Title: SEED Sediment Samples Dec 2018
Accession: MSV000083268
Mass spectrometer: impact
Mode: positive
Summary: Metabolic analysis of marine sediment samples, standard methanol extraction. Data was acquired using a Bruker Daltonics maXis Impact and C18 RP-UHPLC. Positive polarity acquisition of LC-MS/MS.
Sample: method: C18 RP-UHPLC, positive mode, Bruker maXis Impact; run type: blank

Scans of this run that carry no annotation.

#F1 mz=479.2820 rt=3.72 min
479.2809 <100>,
477.2579 <10>,
188.9178 <4>

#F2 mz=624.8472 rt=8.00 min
623.0321 <17>,
622.0287 <100>,
558.0170 <4>,
540.0074 <11>,
477.9893 <5>

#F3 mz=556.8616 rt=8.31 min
554.2601 <24>,
357.0692 <28>,
356.0730 <42>,
355.0671 <100>,
301.2155 <30>,
285.0066 <42>,
226.9534 <47>,
225.0488 <26>,
224.0621 <28>,
223.0641 <55>,
218.9193 <35>,
216.9215 <36>,
158.9603 <23>,
90.9770 <35>

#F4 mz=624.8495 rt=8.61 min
623.0323 <18>,
622.0289 <100>,
540.0059 <12>,
477.9890 <5>

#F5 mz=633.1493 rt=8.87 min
633.1503 <100>,
361.0256 <1>,
358.0700 <2>,
357.0712 <5>,
356.0703 <3>,
355.0729 <2>,
329.2442 <1>,
301.0643 <1>,
299.0648 <1>,
285.0085 <1>,
226.9510 <7>,
226.8760 <1>,
223.0624 <2>,
158.9643 <4>

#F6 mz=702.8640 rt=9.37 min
371.1010 <7>,
362.9286 <7>,
362.8490 <7>,
356.0717 <10>,
355.0717 <21>,
300.0656 <5>,
299.0597 <8>,
294.8655 <6>,
285.0094 <8>,
226.9513 <100>,
225.0430 <7>,
200.9506 <10>,
158.9642 <25>,
90.9762 <8>

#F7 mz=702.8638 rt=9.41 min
430.8387 <7>,
362.9257 <13>,
362.8500 <5>,
355.0634 <5>,
336.9239 <5>,
294.9366 <5>,
294.8628 <8>,
226.9519 <100>,
216.9285 <5>,
200.9515 <8>,
158.9635 <24>

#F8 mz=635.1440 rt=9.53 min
635.1460 <90>,
633.4525 <8>,
633.1549 <7>,
430.8443 <5>,
362.8561 <9>,
311.2902 <9>,
294.9366 <5>,
294.8613 <6>,
252.8763 <7>,
226.9507 <100>,
226.8768 <14>,
200.9527 <10>,
174.9528 <6>,
158.9634 <54>

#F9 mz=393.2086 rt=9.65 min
393.2092 <100>,
90.9773 <14>

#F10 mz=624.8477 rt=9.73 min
623.0339 <15>,
622.0291 <100>,
558.0166 <4>,
540.0078 <13>,
477.9916 <6>,
226.9513 <6>

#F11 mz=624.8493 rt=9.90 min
623.0309 <19>,
622.0289 <100>,
540.0063 <11>,
477.9909 <5>,
226.9523 <9>,
216.9223 <5>,
158.9631 <6>

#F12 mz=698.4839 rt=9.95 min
698.4840 <34>,
430.9188 <5>,
362.9258 <11>,
310.9316 <4>,
294.8605 <5>,
226.9516 <100>,
218.9195 <16>,
216.9211 <6>,
200.9515 <18>,
158.9639 <32>,
90.9754 <7>

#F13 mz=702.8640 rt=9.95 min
699.4889 <4>,
430.9142 <7>,
362.9244 <10>,
294.9369 <5>,
226.9516 <100>,
216.9222 <5>,
200.9523 <13>,
158.9637 <27>,
90.9761 <12>

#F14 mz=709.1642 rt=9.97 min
709.1645 <100>,
707.4650 <4>,
707.1724 <5>,
368.8829 <4>,
336.9258 <20>,
310.9284 <6>,
252.8758 <5>,
232.9151 <4>,
226.9517 <20>,
216.9233 <9>,
200.9517 <45>,
174.9534 <5>,
158.9630 <10>,
90.9786 <6>

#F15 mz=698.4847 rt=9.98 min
698.4849 <23>,
362.9266 <4>,
294.9392 <7>,
294.8656 <6>,
232.9128 <7>,
226.9512 <100>,
218.9210 <4>,
200.9522 <15>,
190.9243 <4>,
158.9629 <34>,
90.9762 <5>

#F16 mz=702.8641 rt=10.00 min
430.9153 <6>,
362.9262 <13>,
294.9396 <4>,
294.8645 <4>,
226.9509 <100>,
200.9541 <11>,
158.9643 <22>,
90.9771 <5>

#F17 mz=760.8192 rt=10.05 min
488.7773 <4>,
422.8818 <5>,
420.8860 <12>,
362.9245 <9>,
354.8904 <7>,
352.8998 <19>,
336.9245 <5>,
294.9396 <6>,
226.9516 <100>,
218.9191 <17>,
216.9233 <52>,
200.9524 <10>,
158.9641 <31>,
90.9768 <7>

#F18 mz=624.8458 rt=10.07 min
623.0327 <14>,
622.0295 <100>,
558.0191 <4>,
540.0067 <13>,
477.9942 <6>,
226.9510 <12>,
216.9238 <5>,
158.9637 <6>

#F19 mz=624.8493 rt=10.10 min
623.0334 <16>,
622.0297 <100>,
558.0197 <4>,
540.0063 <11>,
477.9901 <5>,
226.9523 <10>,
216.9237 <8>,
158.9627 <4>

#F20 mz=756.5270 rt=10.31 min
756.5268 <32>,
430.9105 <5>,
420.8848 <12>,
362.9281 <10>,
352.9000 <17>,
310.9331 <5>,
294.9414 <7>,
226.9514 <100>,
218.9212 <14>,
216.9222 <59>,
200.9520 <17>,
158.9641 <16>,
90.9772 <7>

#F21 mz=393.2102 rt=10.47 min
393.2094 <100>,
391.1884 <7>,
226.9515 <4>,
158.9634 <9>,
90.9771 <10>

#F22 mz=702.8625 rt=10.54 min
570.3893 <5>,
569.3788 <14>,
362.9285 <11>,
294.9396 <4>,
226.9515 <100>,
200.9530 <8>,
158.9640 <26>

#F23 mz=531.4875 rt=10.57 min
531.4842 <100>,
326.8906 <1>,
226.9515 <10>,
216.9233 <3>,
200.9519 <20>,
192.9195 <2>,
190.9216 <2>,
158.9635 <12>,
120.9872 <2>,
90.9771 <9>

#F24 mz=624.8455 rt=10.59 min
623.0319 <18>,
622.0292 <100>,
540.0062 <13>,
226.9509 <21>,
218.9190 <5>,
216.9223 <13>,
158.9646 <10>,
90.9762 <4>

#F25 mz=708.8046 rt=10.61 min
707.1685 <13>,
378.9134 <11>,
352.9040 <6>,
336.9273 <18>,
310.9266 <8>,
232.9135 <10>,
226.9521 <42>,
218.9197 <8>,
216.9226 <40>,
208.8930 <7>,
200.9514 <100>,
174.9542 <9>,
158.9628 <13>,
90.9766 <17>

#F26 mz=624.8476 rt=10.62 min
623.0317 <15>,
622.0278 <100>,
558.0142 <4>,
540.0066 <9>,
477.9860 <4>,
226.9507 <24>,
216.9225 <8>,
158.9640 <11>

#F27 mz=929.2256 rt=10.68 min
929.2276 <81>,
488.8691 <11>,
430.9142 <14>,
420.8884 <19>,
394.8855 <20>,
362.9219 <22>,
352.8969 <27>,
294.9420 <14>,
226.9513 <100>,
218.9194 <12>,
216.9231 <44>,
200.9520 <20>,
158.9645 <48>,
90.9755 <13>

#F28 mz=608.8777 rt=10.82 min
415.0341 <10>,
400.9855 <10>,
357.0689 <16>,
356.0707 <30>,
355.0703 <100>,
299.0613 <30>,
285.0104 <27>,
281.0513 <19>,
267.0002 <17>,
239.0949 <36>,
221.0845 <25>,
200.9519 <87>,
149.0445 <14>,
147.0644 <15>

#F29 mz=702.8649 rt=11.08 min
362.9268 <14>,
294.9409 <7>,
226.9516 <100>,
216.9218 <6>,
200.9547 <6>,
158.9646 <35>,
90.9770 <8>

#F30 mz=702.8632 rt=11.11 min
430.9152 <5>,
362.9276 <12>,
294.9404 <7>,
226.9518 <100>,
200.9512 <5>,
158.9642 <32>,
90.9771 <11>
